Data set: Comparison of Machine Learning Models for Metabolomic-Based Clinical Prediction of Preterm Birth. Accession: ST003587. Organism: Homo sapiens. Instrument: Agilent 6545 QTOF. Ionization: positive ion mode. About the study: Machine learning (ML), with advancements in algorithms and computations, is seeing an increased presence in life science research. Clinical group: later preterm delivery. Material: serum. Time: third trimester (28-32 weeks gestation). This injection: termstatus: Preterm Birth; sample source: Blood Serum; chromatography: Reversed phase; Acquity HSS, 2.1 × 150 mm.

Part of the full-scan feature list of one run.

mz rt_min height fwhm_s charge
153.554 4.64 7.2e2 6 -
119.085 4.64 7.1e2 10 -
201.091 4.64 6.0e2 3 -
929.545 4.64 4.5e3 12 1
104.044 4.64 2.6e3 4 -
124.036 4.64 1.6e3 6 -
451.249 4.64 1.4e3 4 -
311.079 4.64 1.4e3 7 -
145.100 4.64 9.2e2 6 -
97.065 4.64 8.8e2 10 -
173.096 4.64 7.0e2 7 -
842.475 4.64 6.0e2 17 -
252.159 4.65 8.8e2 4 -
139.075 4.65 1.3e3 5 -
469.277 4.65 1.1e3 6 -
221.078 4.65 1.1e3 5 -
234.122 4.66 1.2e3 4 -
664.376 4.66 1.1e3 17 -
641.891 4.66 7.8e2 12 -
203.044 4.66 6.8e2 3 -
137.096 4.66 6.8e2 6 -
135.080 4.67 1.1e3 6 -
192.101 4.67 1.0e3 4 -
719.408 4.68 1.8e3 16 -
931.543 4.68 7.3e2 17 1
183.062 4.68 3.2e3 3 -
622.355 4.68 8.4e2 20 -
307.099 4.68 7.5e2 3 -
233.114 4.69 3.0e3 3 -
663.874 4.69 1.3e3 14 1
205.044 4.69 1.1e3 3 -
243.114 4.69 7.5e2 3 -
733.423 4.69 7.4e2 23 -
144.549 4.69 2.7e3 6 -
207.099 4.69 2.3e3 5 -
279.119 4.69 6.7e2 7 -
350.224 4.70 1.2e3 7 2
273.130 4.70 1.0e3 6 -
697.423 4.70 6.6e2 14 2
225.110 4.70 3.2e3 8 -
169.086 4.70 1.8e3 4 -
728.412 4.70 1.5e3 10 2
699.440 4.70 1.0e3 9 1
261.156 4.70 9.6e2 4 -
671.874 4.70 7.9e2 8 2
531.800 4.70 6.9e2 10 2
283.151 4.71 2.5e3 6 1
257.135 4.71 2.3e3 3 1
143.036 4.71 1.5e3 4 -
291.080 4.71 1.2e3 3 -
672.878 4.71 1.1e3 15 1
720.411 4.71 9.5e2 16 -
285.005 4.71 7.9e2 3 -
734.420 4.71 6.2e2 17 2
211.057 4.71 6.0e2 3 -
386.203 4.72 4.1e3 3 1
163.549 4.72 3.5e3 3 2
143.117 4.72 1.3e3 4 -
289.101 4.72 8.7e2 4 -
750.424 4.72 8.2e2 20 -
283.007 4.72 8.0e2 3 -
471.736 4.72 7.8e2 3 2
285.064 4.72 6.6e2 3 -
250.143 4.72 2.7e3 3 -
775.444 4.72 1.5e3 11 2
223.111 4.72 1.4e3 4 -
211.131 4.72 1.4e3 3 -
559.263 4.72 6.3e2 2 -
569.312 4.73 3.5e3 3 1
103.054 4.73 1.5e3 3 -
784.448 4.73 1.3e3 10 2
719.909 4.73 1.2e3 9 1
587.336 4.73 7.1e2 13 2
670.881 4.73 6.9e2 9 -
729.417 4.73 6.3e2 10 -
335.135 4.73 4.0e3 3 1
678.397 4.73 1.1e3 16 -
265.121 4.74 1.1e3 3 -
726.917 4.74 6.4e2 14 2
219.098 4.74 1.4e3 3 -
782.944 4.74 8.1e2 13 -
452.735 4.74 7.6e2 5 2
216.099 4.74 7.2e2 4 -
783.946 4.75 1.4e3 11 -
774.942 4.75 1.2e3 12 -
461.217 4.75 1.8e3 4 2
301.161 4.75 7.3e2 7 -
642.870 4.75 6.5e2 14 2
677.397 4.76 3.0e3 12 -
921.428 4.76 2.4e3 3 -
597.765 4.76 2.0e3 3 2
608.756 4.76 1.9e3 3 2
839.481 4.76 1.4e3 11 -
235.105 4.76 1.3e3 3 -
411.495 4.76 1.2e3 4 3
343.135 4.76 8.7e2 4 -
616.738 4.76 8.5e2 3 2
480.190 4.76 7.7e2 3 2
257.089 4.76 7.3e2 3 -
838.978 4.76 6.1e2 12 -
